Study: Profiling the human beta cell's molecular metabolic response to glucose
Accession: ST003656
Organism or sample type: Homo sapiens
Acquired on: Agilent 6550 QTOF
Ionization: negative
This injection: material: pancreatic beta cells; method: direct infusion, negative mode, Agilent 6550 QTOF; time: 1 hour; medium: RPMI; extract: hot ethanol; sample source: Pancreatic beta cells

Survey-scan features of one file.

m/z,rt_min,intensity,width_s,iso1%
309.040,0.10,6.9e3,3,-
662.100,0.29,7.2e3,5,-
784.562,0.29,6.7e3,6,-
367.104,0.31,7.3e3,4,-
144.991,0.31,6.7e3,12,-
165.040,0.33,4.9e3,14,-
228.204,0.33,4.8e3,12,-
807.603,0.33,4.5e3,4,-
156.981,0.34,6.6e3,8,-
151.040,0.34,6.5e3,15,-
894.941,0.34,6.2e3,7,-
185.118,0.34,4.3e3,13,-
278.997,0.34,4.1e3,9,-
197.978,0.34,4.1e3,10,-
138.947,0.34,3.9e3,13,-
263.987,0.34,3.3e3,9,-
194.988,0.35,7.6e3,15,-
329.190,0.35,3.6e3,4,-
157.087,0.36,7.3e3,15,-
98.939,0.36,6.7e3,13,-
149.097,0.36,5.5e3,13,-
225.018,0.36,4.2e3,12,-
250.968,0.36,3.5e3,9,-
165.019,0.36,2.9e3,10,-
223.000,0.37,7.3e3,12,-
246.019,0.37,6.7e3,13,-
138.964,0.37,5.5e3,14,-
169.087,0.37,5.3e3,7,-
195.080,0.37,4.6e3,13,-
179.072,0.37,3.7e3,12,-
297.991,0.37,3.6e3,11,-
117.973,0.37,3.1e3,12,-
94.995,0.37,3.1e3,12,-
198.913,0.37,3.0e3,10,-
344.978,0.39,7.3e3,15,-
65.001,0.39,5.3e3,12,-
129.055,0.39,4.9e3,14,-
294.981,0.39,4.2e3,12,-
146.024,0.39,3.1e3,11,-
299.956,0.39,3.0e3,9,-
131.035,0.39,2.7e3,9,-
241.992,0.39,2.7e3,9,-
491.945,0.40,4.1e3,12,-
677.975,0.40,3.5e3,12,-
319.171,0.40,2.9e3,11,-
245.024,0.40,2.7e3,9,-
231.989,0.40,2.6e3,10,-
200.004,0.41,4.9e3,13,-
199.133,0.41,3.2e3,10,-
148.982,0.41,2.8e3,10,-
156.942,0.41,2.8e3,9,-
153.018,0.41,2.6e3,8,-
207.165,0.41,2.4e3,9,-
241.180,0.41,2.1e3,9,-
716.974,0.42,5.7e3,14,-
309.279,0.42,2.1e3,7,-
283.980,0.43,4.0e3,12,-
277.052,0.43,2.4e3,8,-
261.979,0.43,2.3e3,8,-
433.202,0.43,2.3e3,9,-
160.933,0.45,1.9e3,5,-
1039.922,0.45,1.7e3,6,-
349.275,0.46,5.5e3,14,-
172.997,0.46,5.1e3,12,-
257.969,0.46,4.7e3,12,-
158.938,0.46,3.6e3,10,-
333.187,0.46,3.0e3,9,-
341.938,0.46,3.0e3,9,-
125.060,0.46,2.7e3,7,-
339.199,0.46,2.1e3,7,-
80.916,0.46,2.0e3,5,-
688.947,0.46,1.9e3,7,-
173.118,0.47,6.4e3,15,-
172.830,0.47,6.1e3,12,-
176.931,0.47,2.8e3,9,-
308.259,0.47,2.5e3,8,-
121.066,0.47,2.1e3,4,-
183.065,0.47,2.0e3,6,-
185.576,0.47,2.0e3,5,-
151.000,0.47,1.8e3,7,-
187.969,0.48,4.7e3,14,-
357.139,0.48,4.3e3,12,-
159.102,0.48,3.8e3,9,-
215.165,0.48,2.6e3,8,-
169.984,0.48,2.4e3,8,-
170.833,0.50,7.8e3,11,-
178.066,0.50,7.6e3,14,-
250.145,0.50,3.0e3,8,-
68.995,0.50,2.5e3,9,-
169.834,0.50,2.4e3,5,-
193.004,0.50,2.3e3,9,-
264.160,0.50,2.0e3,3,-
242.219,0.50,1.9e3,4,-
413.195,0.50,1.7e3,5,-
193.086,0.50,1.6e3,6,-
143.071,0.51,5.6e3,12,-
212.074,0.51,4.0e3,12,-
174.828,0.51,3.1e3,9,-
337.923,0.51,2.3e3,9,-
138.891,0.51,2.3e3,6,-
358.932,0.51,2.3e3,9,-
147.066,0.51,2.2e3,6,-
178.945,0.51,2.0e3,8,-
155.000,0.51,1.6e3,6,-
399.186,0.51,1.6e3,4,-
146.969,0.52,6.8e3,10,-
166.976,0.52,5.1e3,8,-
142.940,0.52,4.5e3,13,-
87.045,0.52,4.4e3,13,-
129.018,0.52,2.3e3,6,-
278.992,0.52,2.1e3,3,-
257.987,0.53,5.2e3,12,-
207.921,0.53,4.4e3,12,-
582.960,0.53,4.1e3,13,-
371.155,0.53,4.0e3,13,-
95.014,0.53,3.0e3,11,-
106.980,0.71,7.3e3,5,-
141.002,0.72,7.5e3,5,-
681.469,0.72,6.0e3,5,-
367.104,0.74,7.9e3,4,-
694.481,0.75,6.0e3,4,-
156.980,0.76,6.6e3,7,-
515.268,0.76,4.1e3,8,-
278.997,0.77,4.2e3,9,-
160.975,0.78,3.5e3,7,-
139.038,0.80,5.9e3,6,-
217.013,0.87,2.0e3,3,-
